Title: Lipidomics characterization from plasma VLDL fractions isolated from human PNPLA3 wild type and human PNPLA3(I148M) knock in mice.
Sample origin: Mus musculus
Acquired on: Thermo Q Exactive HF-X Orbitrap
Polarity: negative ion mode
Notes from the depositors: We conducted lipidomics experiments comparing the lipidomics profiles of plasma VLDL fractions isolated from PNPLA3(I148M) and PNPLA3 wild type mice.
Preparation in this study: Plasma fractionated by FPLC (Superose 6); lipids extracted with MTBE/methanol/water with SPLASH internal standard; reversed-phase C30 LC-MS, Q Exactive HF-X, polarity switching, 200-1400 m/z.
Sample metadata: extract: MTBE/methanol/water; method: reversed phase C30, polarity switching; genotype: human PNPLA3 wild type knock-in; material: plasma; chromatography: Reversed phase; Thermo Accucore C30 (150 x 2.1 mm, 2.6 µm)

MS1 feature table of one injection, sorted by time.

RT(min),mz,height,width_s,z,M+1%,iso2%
0.40,570.8908,9.7e4,50,-,-,-
0.58,248.9405,1.7e5,39,-,-,-
0.60,225.0104,8.3e4,17,-,-,-
0.61,248.9449,1.6e5,49,-,-,-
0.70,369.8786,1.2e5,48,-,-,-
0.73,249.0020,1.8e5,56,-,-,-
0.73,225.0109,8.7e4,20,-,-,-
0.75,248.7299,7.2e4,22,-,-,-
0.79,357.9047,8.2e4,19,-,-,-
0.84,314.9094,2.9e5,42,-,-,-
0.84,380.9311,7.6e4,29,-,-,-
0.84,392.8198,7.4e4,26,-,-,-
0.88,303.9138,1.7e5,4,-,-,-
0.88,236.9297,1.3e5,10,-,-,-
0.88,348.8588,1.2e5,4,-,-,-
0.88,424.8886,1.0e5,35,-,-,-
0.88,209.9265,9.3e4,10,-,-,-
0.91,562.8748,2.0e5,24,-,-,-
0.93,378.9331,1.1e5,31,-,-,-
0.97,301.5247,8.5e4,9,-,-,-
0.97,458.8952,7.7e4,24,-,-,-
0.99,225.0071,1.7e5,7,-,-,-
0.99,283.8562,1.6e5,4,-,-,-
0.99,285.8534,9.9e4,4,-,-,-
0.99,249.1171,7.4e4,17,-,-,-
1.00,225.8972,2.2e5,5,-,-,-
1.00,231.9175,2.0e5,4,-,-,-
1.00,218.9652,1.8e5,4,-,-,-
1.00,241.9945,1.7e5,5,-,-,-
1.00,316.9609,1.7e5,8,-,-,-
1.00,266.0241,1.6e5,3,-,-,-
1.00,296.8905,1.5e5,6,-,-,-
1.00,269.8445,1.5e5,4,-,-,-
1.00,213.8730,1.3e5,4,-,-,-
1.00,226.9946,8.9e4,6,-,-,-
1.00,320.9033,8.5e4,4,-,-,-
1.00,227.8943,7.5e4,5,-,-,-
1.00,514.9218,7.4e4,36,-,-,-
1.00,219.0984,7.4e4,59,-,-,-
1.00,228.9028,7.2e4,4,-,-,-
1.01,316.9487,2.5e5,8,-,-,-
1.01,306.9196,2.0e5,4,-,-,-
1.01,460.9107,1.5e5,11,-,-,-
1.01,458.9135,1.5e5,13,-,-,-
1.01,349.9453,1.4e5,5,-,-,-
1.01,508.8881,1.4e5,13,-,-,-
1.01,222.8783,8.1e4,6,-,-,-
1.01,498.8659,8.0e4,14,-,-,-
1.01,298.8878,7.6e4,4,-,-,-
1.03,528.8327,1.3e5,13,-,-,-
1.03,259.9362,1.1e5,17,-,-,-
1.03,474.9268,8.4e4,13,-,-,-
1.04,492.8746,1.7e5,12,-,-,-
1.04,496.8686,1.5e5,13,-,-,-
1.04,530.8299,1.1e5,13,-,-,-
1.04,544.8459,8.5e4,16,-,-,-
1.04,442.8949,7.9e4,10,-,-,-
1.06,384.9360,9.6e4,17,-,-,-
1.06,462.9077,8.5e4,13,-,-,-
1.07,241.1446,2.3e5,13,-,-,-
1.07,246.9059,2.0e5,13,-,-,-
1.07,247.1054,7.8e4,8,-,-,-
1.09,244.9083,1.8e5,13,-,-,-
1.09,494.8720,1.7e5,14,-,-,-
1.09,284.1141,8.7e4,13,-,-,-
1.10,510.8837,1.4e5,13,-,-,-
1.12,506.8952,1.4e5,36,-,-,-
1.12,520.9124,1.3e5,20,-,-,-
1.12,542.8500,9.7e4,18,-,-,-
1.12,452.9236,7.8e4,8,-,-,-
1.13,239.0926,2.0e5,10,-,-,-
1.13,224.8034,9.9e4,63,-,-,-
1.13,257.1399,9.4e4,7,-,-,-
1.15,329.1087,1.2e5,18,-,-,-
1.15,238.0723,8.6e4,8,-,-,-
1.15,227.0713,8.0e4,10,-,-,-
1.18,447.1351,2.5e5,9,1,21,-
1.18,498.9312,1.3e5,14,-,-,-
1.18,221.0820,8.7e4,10,-,-,-
1.18,228.1604,8.7e4,8,-,-,-
1.19,211.0973,2.4e5,10,1,26,-
1.19,305.1189,1.0e5,11,-,-,-
1.21,248.7305,7.3e4,12,-,-,-
1.22,295.1555,1.1e5,17,-,-,-
1.22,258.1352,7.4e4,6,-,-,-
1.25,213.0556,1.0e5,11,-,-,-
1.27,324.9685,8.8e4,10,-,-,-
1.29,201.1130,1.9e5,7,-,-,-
1.29,253.1447,1.5e5,13,-,-,-
1.29,322.9711,1.2e5,8,-,-,-
1.31,209.1544,9.8e4,11,-,-,-
1.34,221.1546,7.6e4,8,-,-,-
1.36,333.0773,8.9e4,7,-,-,-
1.37,309.1713,2.6e5,10,1,15,-
1.37,248.9449,1.8e5,9,-,-,-
1.39,255.8226,3.0e5,4,-,-,-
1.39,201.8018,2.8e5,4,-,-,-
1.39,257.8195,2.8e5,5,-,-,-
1.39,225.8972,2.6e5,4,-,-,-
1.39,203.8441,1.9e5,3,-,-,-
1.39,249.0063,1.8e5,8,-,-,-
1.39,250.9808,7.1e4,70,-,-,-
1.42,239.1292,3.1e5,7,1,14,-
1.42,248.9495,1.5e5,24,-,-,-
1.42,236.1056,1.1e5,10,-,-,-
1.44,317.0825,1.1e5,6,-,-,-
1.45,409.1088,2.1e5,9,-,-,-
1.45,523.1016,1.9e5,8,-,-,-
1.45,356.0758,1.8e5,7,-,-,-
1.45,235.1705,8.6e4,7,-,-,-
1.47,248.9404,1.8e5,6,-,-,-
1.47,248.7302,7.8e4,32,-,-,-
1.49,410.1117,7.3e4,7,-,-,-
1.52,249.0416,2.6e5,9,-,-,-
1.58,248.8972,3.2e5,5,-,-,-
1.58,293.1401,2.6e5,9,-,-,-
1.58,278.1405,8.8e4,5,-,-,-
1.63,266.1610,9.3e4,14,-,-,-
1.63,236.9291,9.2e4,12,-,-,-
1.64,265.1483,2.7e5,11,-,-,-
1.64,248.9497,1.1e5,15,-,-,-
1.67,248.9061,2.0e5,4,-,-,-
1.67,289.0877,1.1e5,6,-,-,-
1.67,388.1563,9.1e4,10,-,-,-
1.69,433.1410,9.9e4,11,-,-,-
1.75,280.1556,1.3e5,8,-,-,-
1.75,225.0034,9.8e4,17,-,-,-
1.81,249.0061,2.0e5,16,-,-,-
1.81,250.9807,7.2e4,11,-,-,-
1.87,248.9539,2.4e5,20,-,-,-
1.93,225.0006,8.0e4,16,-,-,-
1.94,249.0016,1.1e5,5,-,-,-
1.96,248.9443,1.7e5,27,-,-,-
1.97,312.1724,1.9e5,13,-,-,-
1.99,248.9494,1.5e5,6,-,-,-
2.04,249.0026,1.4e5,5,-,-,-
2.06,272.8989,7.4e4,41,-,-,-
2.07,207.9310,3.3e5,8,-,-,-
2.07,248.9405,1.8e5,5,-,-,-
2.07,232.9318,1.6e5,7,-,-,-
2.07,362.8761,1.2e5,5,-,-,-
2.07,236.9296,1.0e5,37,-,-,-
2.07,250.9809,9.2e4,5,-,-,-
2.07,285.9092,8.4e4,96,-,-,-
2.07,214.8793,7.3e4,86,-,-,-
2.09,562.3160,9.3e4,16,-,-,-
2.10,421.2273,2.2e5,12,-,-,-
2.10,283.1918,9.4e4,13,-,-,-
2.15,249.0082,1.9e5,8,-,-,-
2.15,248.9449,1.8e5,12,-,-,-
2.18,249.0028,1.9e5,23,-,-,-
2.24,256.9554,1.3e5,93,-,-,-
2.24,250.1452,8.9e4,16,-,-,-
2.24,225.0038,8.9e4,12,-,-,-
2.27,225.0004,9.2e4,11,-,-,-
2.38,230.9560,9.7e4,63,-,-,-
2.38,528.3102,9.5e4,15,-,-,-
2.38,248.7302,8.3e4,35,-,-,-
2.41,380.9312,7.5e4,85,-,-,-
2.42,552.2745,2.2e5,12,1,37,-
2.42,248.9406,1.7e5,23,-,-,-
2.45,616.3267,7.8e4,8,-,-,-
2.50,485.1400,1.0e5,7,-,-,-
2.51,504.3105,3.0e5,9,1,26,-
2.51,632.3193,1.4e5,11,-,-,-
2.51,610.8430,7.2e4,15,-,-,-
2.53,261.1205,8.6e4,6,-,-,-
2.54,526.3156,2.1e5,10,1,23,-
2.56,528.2742,1.5e5,8,1,32,-
2.56,222.8977,1.1e5,122,-,-,-
2.62,249.0064,1.9e5,18,-,-,-
2.62,481.9240,8.2e4,49,-,-,-
2.63,248.9449,1.6e5,23,-,-,-
2.68,264.1611,2.2e5,21,-,-,-
2.71,249.0024,1.8e5,9,-,-,-
2.74,552.3318,1.2e5,10,-,-,-
2.86,248.9446,1.9e5,11,-,-,-
2.87,480.3102,1.7e5,7,-,-,-
2.87,357.9047,1.1e5,57,-,-,-
2.90,248.8964,2.3e5,13,-,-,-
2.90,248.9403,1.8e5,10,-,-,-
2.92,378.9331,1.6e5,62,-,-,-
2.92,225.9084,1.6e5,77,-,-,-
3.01,378.9194,1.3e5,6,-,-,-
3.01,346.9969,8.0e4,26,-,-,-
3.01,384.9359,7.6e4,62,-,-,-
3.02,339.2004,1.8e5,22,1,22,-
3.07,223.7980,2.3e5,162,-,-,-
3.07,221.8006,1.6e5,161,-,-,-
3.07,225.7957,1.2e5,116,-,-,-
3.07,349.8734,1.2e5,16,-,-,-
3.07,573.8911,8.4e4,45,-,-,-
3.07,571.8939,7.7e4,15,-,-,-
3.08,540.3706,1.9e5,10,-,-,-
3.08,248.9413,1.8e5,8,-,-,-
3.08,550.9455,1.4e5,28,-,-,-
3.09,265.0714,1.9e5,24,-,-,-
3.09,656.8232,1.6e5,36,-,-,-
3.09,652.8291,1.4e5,27,-,-,-
3.09,616.8706,1.0e5,32,-,-,-
